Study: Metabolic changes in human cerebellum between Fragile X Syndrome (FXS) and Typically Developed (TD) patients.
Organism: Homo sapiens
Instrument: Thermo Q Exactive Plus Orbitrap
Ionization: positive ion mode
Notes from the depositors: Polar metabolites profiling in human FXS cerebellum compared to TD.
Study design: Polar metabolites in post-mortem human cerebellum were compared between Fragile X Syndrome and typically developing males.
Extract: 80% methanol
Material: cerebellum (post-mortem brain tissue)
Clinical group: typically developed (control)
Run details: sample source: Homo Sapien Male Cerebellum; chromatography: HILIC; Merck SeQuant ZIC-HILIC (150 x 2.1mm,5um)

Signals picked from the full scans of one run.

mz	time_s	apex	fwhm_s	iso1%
96.081	354	2.5e5	136	-
129.102	356	4.1e5	68	-
72.081	357	5.5e5	9	-
201.087	357	5.2e5	13	12
212.104	358	5.3e5	13	7
88.076	360	5.0e6	12	-
156.981	360	7.6e5	75	-
74.097	361	7.0e6	12	-
90.092	361	4.6e5	20	-
139.050	361	2.9e5	15	-
138.055	361	2.2e5	18	-
156.991	363	1.3e6	19	-
204.087	363	4.3e5	16	8
149.023	363	3.1e5	377	-
112.051	364	5.8e5	10	4
244.093	364	4.4e5	13	12
222.097	364	2.5e5	15	7
74.097	369	6.5e6	6	5
282.119	369	5.2e5	15	13
129.102	369	4.9e5	15	-
156.991	372	1.4e6	18	-
74.097	373	6.8e6	16	5
152.057	376	5.2e6	12	6
88.076	376	5.0e6	19	-
174.039	377	3.8e5	15	5
95.061	377	3.3e5	16	-
190.012	377	3.1e5	13	-
114.111	377	2.7e5	56	-
171.149	379	3.3e6	18	-
187.108	379	1.6e6	22	9
104.071	380	6.7e5	25	-
203.139	380	3.3e5	16	9
100.112	385	7.1e5	50	-
160.097	385	2.1e5	15	-
72.081	386	2.4e6	9	5
130.159	388	1.0e6	15	-
118.086	389	8.5e6	13	5
72.081	391	2.6e6	10	5
90.092	394	6.2e5	22	-
118.123	394	2.1e5	108	-
171.149	395	3.3e6	10	-
217.118	395	4.0e5	22	9
284.099	397	9.5e5	13	11
88.076	398	4.9e6	16	-
310.176	398	5.2e5	19	16
306.081	398	2.0e5	16	-
171.149	399	3.4e6	17	-
74.097	401	6.6e6	12	5
129.102	401	4.6e5	17	-
115.123	401	4.4e5	12	-
322.055	401	2.1e5	19	15
133.076	402	2.2e5	93	-
130.159	404	9.7e5	77	-
116.071	405	7.2e7	12	6
117.068	405	2.9e5	12	-
327.158	405	2.4e5	13	17
157.097	405	1.9e5	12	-
70.066	407	2.0e6	12	7
250.051	408	1.4e6	20	7
189.123	408	6.1e5	12	9
198.089	410	3.3e5	10	-
182.081	411	6.5e6	12	10
165.055	411	1.2e6	12	10
136.076	411	1.0e6	12	9
123.044	411	3.4e5	12	-
147.044	411	2.1e5	12	-
241.154	411	1.8e5	15	-
74.097	413	6.6e6	9	-
156.991	413	1.5e6	25	-
72.081	413	4.5e5	12	-
119.049	413	2.1e5	13	-
95.061	414	3.4e5	55	-
122.081	415	5.3e6	158	-
134.081	418	1.8e5	10	-
162.112	420	2.4e6	4	-
276.144	420	2.2e5	13	13
229.155	421	2.4e5	12	-
156.981	424	7.1e5	23	-
104.071	424	6.5e5	15	-
72.081	424	4.2e5	7	-
115.964	424	3.3e5	108	-
162.105	426	2.3e5	10	-
104.071	427	5.9e5	6	-
74.097	429	7.1e6	20	-
171.149	429	3.4e6	18	-
115.123	429	4.8e5	61	-
131.118	429	1.7e5	241	-
162.112	430	3.8e7	12	8
88.076	430	5.0e6	9	-
156.991	430	1.8e6	18	-
160.133	432	4.0e5	12	-
104.107	432	3.6e5	6	-
104.071	433	6.7e5	7	-
146.118	433	6.4e5	12	8
385.128	433	4.1e5	12	14
162.107	433	2.2e5	7	-
156.991	434	1.8e6	19	-
173.092	434	7.8e5	13	8
133.076	434	2.4e5	39	-
244.129	436	2.4e5	15	12
166.053	436	2.3e5	10	-
203.103	442	2.0e5	15	-
174.087	443	3.7e5	12	-
247.058	445	4.4e5	10	7
118.086	446	4.5e5	9	-
74.097	448	7.1e6	12	-
72.081	448	3.4e5	15	-
74.097	451	6.7e6	6	-
215.983	451	1.7e5	19	-
205.068	452	9.0e5	15	6
262.128	452	4.7e5	10	13
257.153	452	2.1e5	34	13
118.086	453	4.2e5	9	-
149.023	455	3.0e5	29	11
174.957	455	2.0e5	18	-
74.097	456	7.5e6	9	-
123.055	456	2.1e5	25	-
247.140	462	6.7e5	12	9
156.991	464	1.8e6	42	-
191.103	465	2.5e5	12	-
122.081	467	3.9e6	10	-
250.051	468	1.0e6	12	7
176.092	468	4.5e5	10	-
310.113	468	2.9e5	10	10
333.169	468	2.5e5	10	-
263.073	468	2.2e5	13	-
120.066	470	3.4e6	10	5
214.012	470	3.1e5	10	-
95.061	470	2.9e5	22	-
164.029	470	2.2e5	10	-
74.097	471	7.9e6	19	-
90.055	471	1.6e6	4	-
100.112	471	7.0e5	66	-
102.055	471	6.8e5	10	-
114.066	472	1.4e6	4	-
156.077	472	1.3e6	9	-
110.072	472	2.1e5	10	-
133.074	474	6.2e6	6	-
253.023	474	1.9e5	7	-
129.102	475	2.8e5	16	-
74.097	477	8.0e6	11	-
132.083	477	6.2e6	7	-
132.087	477	2.1e6	6	-
132.060	477	1.5e6	7	-
136.048	477	5.6e5	16	-
132.081	478	8.6e6	11	-
88.076	478	3.6e6	9	-
132.085	478	3.3e6	13	-
132.092	478	1.9e6	11	-
132.126	478	1.8e6	10	-
132.067	478	1.6e6	13	-
264.143	478	3.0e5	11	-
90.055	480	1.7e7	7	3
114.066	480	6.3e6	9	7
170.033	480	6.6e5	13	-
285.128	480	4.8e5	10	-
87.056	480	2.7e5	16	-
132.077	481	1.4e9	14	0
133.080	481	6.5e7	11	9
133.074	481	1.6e7	14	4
263.146	481	1.3e7	10	8
115.050	481	5.4e5	10	-
72.056	481	2.3e5	16	-
258.110	483	2.3e7	13	9
389.179	483	1.3e6	11	-
154.058	483	1.1e6	16	-
87.079	483	3.4e5	9	-
280.092	484	1.9e6	13	-
296.066	484	8.3e5	13	-
104.107	484	5.7e5	10	-
132.086	485	1.6e6	14	-
132.098	485	7.4e5	14	-
129.066	488	8.7e6	10	6
343.164	488	9.3e5	22	-
83.061	488	8.9e5	14	-
126.022	490	1.4e6	4	-
264.119	490	3.2e5	13	-
198.007	490	2.3e5	243	-
84.045	491	8.1e6	9	5
74.097	491	7.9e6	12	-
130.159	491	8.6e5	9	-
72.081	491	4.5e5	17	-
244.022	491	3.5e5	17	-
230.096	491	1.9e5	7	-
246.018	491	1.9e5	13	-
340.153	491	1.9e5	6	-
171.149	493	3.7e6	45	-
169.058	493	2.6e6	16	6
185.032	493	8.7e5	16	-
348.070	493	5.0e5	12	-
147.070	493	4.2e5	4	-
151.048	493	3.2e5	12	-
130.044	493	3.1e5	9	-
136.021	493	3.0e5	28	-
147.084	493	2.2e5	14	-
204.086	493	2.0e5	12	-
144.066	493	2.0e5	10	-
74.097	494	7.5e6	13	5
113.108	494	2.7e6	32	-
156.077	494	1.5e6	20	9
